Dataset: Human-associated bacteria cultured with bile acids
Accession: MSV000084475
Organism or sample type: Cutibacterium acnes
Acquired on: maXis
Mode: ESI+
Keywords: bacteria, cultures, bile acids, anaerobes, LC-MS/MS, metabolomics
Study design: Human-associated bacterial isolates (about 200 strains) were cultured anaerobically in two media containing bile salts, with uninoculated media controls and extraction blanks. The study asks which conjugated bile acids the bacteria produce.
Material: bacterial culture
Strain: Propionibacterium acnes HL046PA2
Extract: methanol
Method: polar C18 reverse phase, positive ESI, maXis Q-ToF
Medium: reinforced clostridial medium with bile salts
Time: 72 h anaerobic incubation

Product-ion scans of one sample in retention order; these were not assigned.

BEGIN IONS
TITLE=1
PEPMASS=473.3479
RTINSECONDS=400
123.080 6
132.981 7
200.951 22
201.949 5
233.041 6
252.140 5
259.163 8
266.985 3
404.156 4
415.311 6
429.294 5
473.344 100
END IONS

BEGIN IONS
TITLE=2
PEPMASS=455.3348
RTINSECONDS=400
102.084 6
176.110 5
181.085 2
182.024 4
184.888 16
222.031 3
227.199 3
313.194 3
357.147 3
370.157 3
385.169 5
389.245 5
415.288 2
438.201 3
452.218 4
452.423 3
453.256 3
455.337 100
END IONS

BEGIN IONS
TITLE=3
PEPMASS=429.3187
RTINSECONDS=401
90.976 68
145.072 7
155.087 7
158.962 55
184.888 6
207.091 7
226.950 6
276.994 4
280.120 8
281.245 5
294.973 6
311.289 6
374.259 7
426.368 6
427.301 4
429.320 100
END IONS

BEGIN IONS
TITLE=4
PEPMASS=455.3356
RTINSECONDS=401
83.061 4
174.972 4
177.162 4
184.886 28
184.981 2
186.884 3
202.902 4
220.041 4
249.918 4
262.871 3
276.947 3
284.261 3
285.024 3
346.207 4
367.348 3
437.195 2
438.236 4
455.335 100
END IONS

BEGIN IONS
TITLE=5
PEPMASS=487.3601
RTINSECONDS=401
90.977 10
128.956 3
147.051 2
157.083 5
185.892 3
189.074 3
200.956 3
203.993 4
217.053 3
226.949 2
227.201 5
228.189 2
228.233 8
246.244 3
252.118 3
264.926 3
283.260 10
285.273 3
288.148 4
312.295 4
412.414 2
425.213 3
439.225 2
447.263 2
484.473 4
485.245 2
485.469 4
487.362 100
END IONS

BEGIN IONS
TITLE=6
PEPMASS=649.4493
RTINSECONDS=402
90.970 3
140.067 3
158.974 4
174.952 3
176.968 4
200.860 4
226.934 3
227.068 4
232.921 5
242.936 3
257.150 3
276.077 3
293.060 3
309.215 3
310.818 3
310.940 4
320.864 3
333.160 3
334.853 3
354.144 3
362.852 3
368.191 3
394.200 3
405.178 4
418.289 4
446.993 3
464.765 3
482.994 4
494.809 3
503.288 4
524.829 3
592.788 4
601.382 3
647.254 4
647.437 4
649.448 100
END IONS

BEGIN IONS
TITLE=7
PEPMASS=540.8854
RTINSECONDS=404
90.976 6
120.086 12
140.971 11
162.132 7
184.893 14
185.888 15
190.032 6
200.952 100
222.086 8
226.895 7
256.266 6
269.864 7
282.280 10
283.268 12
284.871 10
286.104 4
294.315 8
310.246 9
311.306 9
312.288 9
336.927 12
370.198 7
376.843 8
381.134 8
424.684 4
471.217 5
479.235 6
485.315 5
505.321 7
537.620 5
538.512 6
538.639 8
END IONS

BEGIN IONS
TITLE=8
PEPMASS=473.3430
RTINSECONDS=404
108.987 11
130.989 10
144.935 8
153.064 7
158.966 13
184.885 7
200.952 35
203.062 6
208.914 10
227.081 9
247.014 13
280.870 6
373.193 7
383.952 10
403.215 8
419.221 6
459.199 5
473.343 100
END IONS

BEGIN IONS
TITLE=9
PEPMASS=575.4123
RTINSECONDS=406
172.082 5
203.042 6
233.094 5
242.076 4
243.104 6
249.158 4
266.138 3
276.952 5
291.035 5
311.187 4
324.906 4
338.160 5
346.799 7
348.784 2
351.159 3
375.146 4
428.984 4
437.196 4
437.256 8
454.286 2
509.305 2
541.241 3
572.348 3
573.380 2
575.414 100
END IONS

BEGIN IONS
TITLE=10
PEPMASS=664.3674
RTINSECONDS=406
90.973 3
128.955 3
132.999 4
133.098 3
158.963 9
184.889 3
189.113 3
207.085 3
226.951 7
232.922 4
241.005 3
252.879 4
255.099 3
258.911 3
267.117 3
292.817 3
294.933 3
320.866 5
322.148 3
336.934 3
341.221 3
346.793 3
348.906 4
393.213 3
407.244 3
422.836 3
495.260 5
530.316 3
546.300 10
547.313 7
603.348 3
609.298 3
621.340 4
632.457 3
639.210 3
664.371 100
END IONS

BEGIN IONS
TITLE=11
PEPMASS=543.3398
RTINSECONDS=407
90.974 3
135.006 4
158.963 5
169.079 4
171.080 4
184.888 8
195.062 3
200.952 28
206.901 3
209.049 2
226.875 8
226.949 3
252.876 8
256.263 4
267.152 3
311.298 13
312.293 3
326.916 3
347.014 2
351.180 3
407.186 3
407.242 100
408.241 38
409.246 11
414.215 3
418.214 3
476.301 7
477.292 4
487.288 6
489.288 2
489.362 2
540.537 7
541.120 4
541.333 8
541.521 4
543.340 58
END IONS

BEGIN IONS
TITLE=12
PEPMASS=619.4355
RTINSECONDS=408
125.990 5
186.961 4
191.961 3
204.973 5
206.976 3
248.915 4
267.942 3
268.986 3
269.937 9
270.981 3
274.932 3
287.946 9
289.945 7
308.946 4
329.959 3
331.952 11
351.968 10
353.963 4
373.963 3
393.970 22
394.964 6
395.961 7
396.953 4
413.978 10
415.974 19
455.983 13
457.986 6
475.989 14
477.989 48
478.999 6
494.002 4
540.005 100
541.017 12
558.018 44
559.022 7
619.435 32
END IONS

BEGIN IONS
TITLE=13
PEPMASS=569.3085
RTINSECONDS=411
83.062 7
88.075 4
90.977 64
128.950 5
142.937 4
158.964 53
184.890 4
190.941 4
200.961 5
223.086 5
224.885 4
226.875 7
226.951 37
227.875 5
227.955 6
245.184 4
283.266 12
284.299 4
285.294 8
311.292 8
312.308 6
312.333 7
313.936 4
317.953 4
343.060 4
402.094 3
415.237 5
429.182 3
462.325 5
495.251 8
497.241 4
513.211 4
526.310 4
566.640 4
567.310 10
569.314 100
END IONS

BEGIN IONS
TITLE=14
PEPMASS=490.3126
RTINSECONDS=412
90.975 2
120.054 2
128.953 4
149.020 2
159.073 3
169.098 3
178.097 3
184.885 2
197.105 3
226.950 3
241.087 5
242.847 2
252.880 2
310.922 2
315.154 2
323.185 2
346.213 3
351.130 3
355.096 3
358.163 5
383.132 3
431.344 2
432.242 15
433.245 6
434.250 12
435.251 3
453.259 3
472.424 3
487.359 26
488.244 2
488.299 100
488.364 25
490.315 72
END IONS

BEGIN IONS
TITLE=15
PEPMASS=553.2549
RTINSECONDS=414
83.060 9
84.064 4
127.061 3
137.084 3
140.068 3
163.078 4
179.108 3
216.929 4
217.931 2
226.947 2
249.123 5
262.157 2
286.111 4
311.181 3
358.165 3
405.151 3
413.416 3
417.234 2
419.186 7
420.193 3
421.205 3
427.112 3
437.262 5
450.269 3
485.360 3
488.293 10
489.110 4
489.305 5
490.323 3
509.346 2
532.471 3
546.895 3
550.540 3
550.627 46
551.635 31
553.257 100
END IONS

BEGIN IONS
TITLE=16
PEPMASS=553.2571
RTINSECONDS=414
83.060 4
90.976 3
103.014 2
133.102 1
148.033 1
158.964 3
184.888 2
202.088 2
216.921 2
223.969 2
228.199 2
280.971 1
284.818 3
285.105 2
298.351 4
307.197 2
336.938 1
350.259 1
351.179 1
354.377 1
409.263 1
419.189 8
420.182 3
421.198 2
430.263 2
437.271 2
486.120 1
488.315 1
509.364 1
517.190 1
550.197 2
550.632 23
551.049 2
551.353 3
551.630 14
553.255 100
END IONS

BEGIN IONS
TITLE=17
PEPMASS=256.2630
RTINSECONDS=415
85.101 9
88.074 7
93.070 8
100.077 6
102.091 15
121.029 8
121.097 6
130.120 9
133.053 9
135.092 8
144.058 6
144.138 8
215.131 8
231.160 5
239.141 6
254.131 6
256.267 100
END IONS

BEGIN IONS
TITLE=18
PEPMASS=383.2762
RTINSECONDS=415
90.974 7
128.954 10
184.886 6
185.888 7
201.070 7
205.077 7
209.105 8
224.042 10
246.851 8
279.231 7
315.191 4
323.165 4
363.187 8
383.279 100
END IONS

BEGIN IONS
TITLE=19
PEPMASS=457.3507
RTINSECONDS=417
87.100 3
163.043 4
184.891 11
185.890 2
200.201 3
201.167 4
202.901 3
227.197 3
252.869 4
309.070 2
311.295 3
315.156 3
370.180 2
374.688 3
400.288 2
417.196 3
455.334 1
455.388 2
457.348 100
END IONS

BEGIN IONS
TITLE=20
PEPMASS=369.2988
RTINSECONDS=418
88.022 3
110.103 3
147.120 4
184.887 4
185.886 2
195.097 4
200.105 5
202.899 4
232.971 3
237.132 5
257.038 4
268.163 4
350.218 3
367.171 4
367.201 7
369.300 100
END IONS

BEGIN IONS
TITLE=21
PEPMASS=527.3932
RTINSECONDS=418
80.945 5
90.977 33
113.095 7
115.085 5
120.988 8
139.114 5
158.963 17
176.116 5
184.888 14
185.890 14
189.049 7
190.920 6
217.164 6
223.133 6
224.133 6
240.268 8
247.173 7
252.880 34
254.878 6
256.272 9
306.161 6
314.972 9
316.227 5
320.869 5
324.931 6
325.100 6
325.208 9
326.213 6
439.261 6
457.343 10
523.432 6
524.034 6
525.300 20
525.407 8
525.870 10
527.387 100
END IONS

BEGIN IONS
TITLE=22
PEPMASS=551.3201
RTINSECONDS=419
119.085 3
128.952 2
133.067 4
161.019 2
164.103 3
165.091 3
167.065 3
173.018 3
184.884 4
210.047 2
211.185 2
215.017 4
216.947 4
253.874 2
282.811 2
291.168 5
298.346 9
312.171 2
325.088 3
371.162 2
376.332 3
393.192 3
394.194 3
395.250 3
405.193 5
411.887 3
416.254 3
494.003 3
495.252 4
496.248 2
496.301 3
549.285 2
549.346 8
551.319 100
END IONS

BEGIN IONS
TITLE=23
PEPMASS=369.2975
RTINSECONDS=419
81.072 12
109.058 7
165.013 6
168.899 5
184.893 12
188.107 7
200.953 5
233.159 6
253.151 6
268.119 6
283.268 7
287.734 7
302.168 9
331.269 6
369.302 100
END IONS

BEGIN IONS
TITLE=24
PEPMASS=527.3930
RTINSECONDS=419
90.975 23
108.056 7
128.953 6
135.003 5
135.118 5
149.060 6
158.965 13
184.890 20
185.014 6
185.891 19
186.890 6
195.070 8
219.062 5
219.137 5
226.949 13
233.110 6
242.941 6
249.154 8
252.879 13
257.078 7
290.964 6
320.872 16
322.977 5
323.181 8
325.199 8
343.777 5
387.161 8
387.256 6
395.223 6
413.151 5
510.398 6
524.344 7
524.555 9
525.091 6
525.288 7
527.386 100
END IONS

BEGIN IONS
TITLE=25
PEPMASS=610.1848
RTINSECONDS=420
147.067 11
149.042 14
150.047 5
167.056 27
200.952 100
221.085 29
222.088 4
225.041 5
239.094 37
240.099 18
241.097 4
266.998 24
267.995 5
281.052 14
282.052 5
285.009 42
286.010 19
287.011 12
299.063 40
300.061 13
301.061 7
336.927 7
344.976 8
355.071 96
356.071 33
357.068 26
358.064 5
400.989 15
401.984 11
407.241 9
415.035 6
416.040 7
418.995 15
420.000 8
420.999 5
608.381 13
END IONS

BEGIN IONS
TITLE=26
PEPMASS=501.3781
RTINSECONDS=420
90.976 71
92.982 3
123.041 3
137.057 4
149.056 3
158.963 39
167.076 5
184.889 30
185.896 4
195.008 4
223.136 4
226.954 31
230.043 4
232.908 5
238.928 4
240.063 3
240.240 6
250.884 3
252.876 11
253.886 8
283.254 4
318.874 4
365.011 3
417.973 3
437.186 3
437.278 4
438.216 7
454.271 5
457.305 3
498.297 3
498.347 3
499.370 4
501.375 100
END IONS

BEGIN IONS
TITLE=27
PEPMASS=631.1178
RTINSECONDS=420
90.975 27
128.956 7
158.963 26
174.955 7
204.041 6
207.174 8
221.037 9
226.951 100
227.830 7
227.959 11
248.105 6
258.120 7
277.131 7
303.228 7
313.312 8
321.234 8
357.139 6
362.170 9
375.182 6
376.173 6
394.877 5
431.836 6
474.238 7
492.763 6
514.998 7
542.147 6
545.867 6
560.273 6
567.007 7
567.180 7
586.539 6
601.428 6
616.347 6
628.085 7
629.204 6
631.119 17
END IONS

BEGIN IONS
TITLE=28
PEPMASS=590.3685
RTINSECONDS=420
125.083 6
131.088 9
132.992 5
148.123 5
182.892 5
184.885 30
190.927 6
191.056 10
198.081 7
200.950 13
201.129 7
221.082 6
222.085 6
226.951 8
249.933 6
250.179 6
252.873 30
253.871 5
266.146 10
278.118 6
279.157 100
280.161 8
299.066 16
320.857 14
355.065 13
371.164 6
388.984 6
400.987 8
406.771 7
407.202 12
407.238 8
457.289 9
477.162 6
523.323 5
550.292 7
590.361 55
END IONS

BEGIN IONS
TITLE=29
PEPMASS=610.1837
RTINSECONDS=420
91.057 7
147.064 5
149.044 14
158.964 5
167.056 15
200.953 76
221.084 28
222.086 10
225.043 6
226.953 5
239.094 47
240.095 13
241.091 6
267.001 27
267.997 5
281.052 19
285.009 51
286.010 8
287.008 6
299.062 42
300.062 10
301.061 9
303.020 6
326.967 5
336.928 9
344.980 7
355.070 100
356.073 33
357.067 26
358.069 5
373.079 6
400.984 11
415.041 7
418.996 18
419.990 8
421.000 5
END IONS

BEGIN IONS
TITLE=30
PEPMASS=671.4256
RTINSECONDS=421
91.036 3
111.041 2
128.956 3
140.964 3
151.070 2
176.070 2
200.951 17
215.025 2
218.918 2
226.954 3
279.160 5
283.268 3
285.844 3
312.305 3
336.928 2
360.215 39
361.216 10
362.225 8
362.681 3
362.855 2
407.239 62
408.247 16
409.259 3
437.271 3
443.197 3
481.313 2
482.971 3
498.835 4
535.322 9
556.873 2
604.390 5
605.387 6
615.370 14
628.391 3
653.188 3
671.426 100
END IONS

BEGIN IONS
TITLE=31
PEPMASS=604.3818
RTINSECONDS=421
128.957 1
144.988 1
158.961 2
184.889 1
200.953 13
216.923 1
226.950 1
247.151 1
248.889 1
251.106 1
264.916 1
265.156 1
267.000 1
268.020 1
279.159 2
280.112 1
282.827 1
299.040 1
304.865 1
328.323 1
336.929 3
387.353 1
442.882 1
473.240 1
474.252 2
492.264 1
530.304 1
546.289 1
548.314 6
549.334 2
571.308 1
585.289 1
601.340 1
601.379 1
602.367 8
604.383 100
END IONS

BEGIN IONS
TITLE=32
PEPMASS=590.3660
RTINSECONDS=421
90.974 10
138.064 7
151.074 6
153.052 9
158.965 10
165.065 7
184.892 28
215.062 6
216.925 8
251.182 7
252.878 26
266.146 18
267.148 7
274.900 7
279.158 100
280.151 6
298.144 8
299.069 7
320.870 15
347.790 7
407.248 8
408.243 27
415.244 8
418.992 7
432.228 7
435.241 19
521.306 22
522.312 8
523.326 14
534.302 8
554.881 7
556.391 8
575.379 9
587.414 10
587.466 8
590.368 48
END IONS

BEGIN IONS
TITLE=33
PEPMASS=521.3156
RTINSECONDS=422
90.976 2
108.081 2
149.059 2
158.962 1
184.891 4
200.953 2
221.927 1
237.117 1
258.293 2
262.027 1
275.090 1
283.266 2
285.051 2
288.748 2
303.098 1
306.008 1
320.866 2
321.100 1
326.987 2
335.183 2
365.282 1
389.707 2
421.281 2
435.238 7
436.238 5
448.275 1
453.255 5
465.258 12
466.243 3
467.270 7
468.288 5
488.241 1
518.259 2
518.401 2
518.469 2
521.316 100
END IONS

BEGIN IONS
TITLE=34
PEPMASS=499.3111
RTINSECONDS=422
90.978 63
109.030 7
125.030 5
128.953 6
147.048 6
149.063 8
152.082 6
158.967 100
169.086 6
171.182 5
179.034 6
179.066 5
184.894 12
193.052 9
197.079 9
221.048 22
223.066 9
226.881 8
226.956 78
239.058 12
241.074 11
252.877 13
315.203 9
372.156 7
385.112 5
393.153 9
435.247 25
436.237 6
437.229 5
439.242 9
440.221 7
453.267 8
454.208 7
497.298 6
497.501 6
499.311 90
END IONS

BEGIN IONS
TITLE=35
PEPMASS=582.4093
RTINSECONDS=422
83.060 40
121.068 6
136.077 18
169.051 25
170.094 6
202.129 7
203.107 19
204.140 36
230.120 83
231.123 6
232.137 100
233.142 29
246.118 14
248.132 30
250.111 6
252.882 10
253.112 7
258.116 16
259.974 7
260.137 15
276.129 77
277.128 11
278.145 22
294.137 32
295.145 10
302.104 9
304.124 39
305.127 7
322.135 57
332.193 10
340.143 6
360.182 9
380.240 7
523.325 8
580.368 6
582.407 7
END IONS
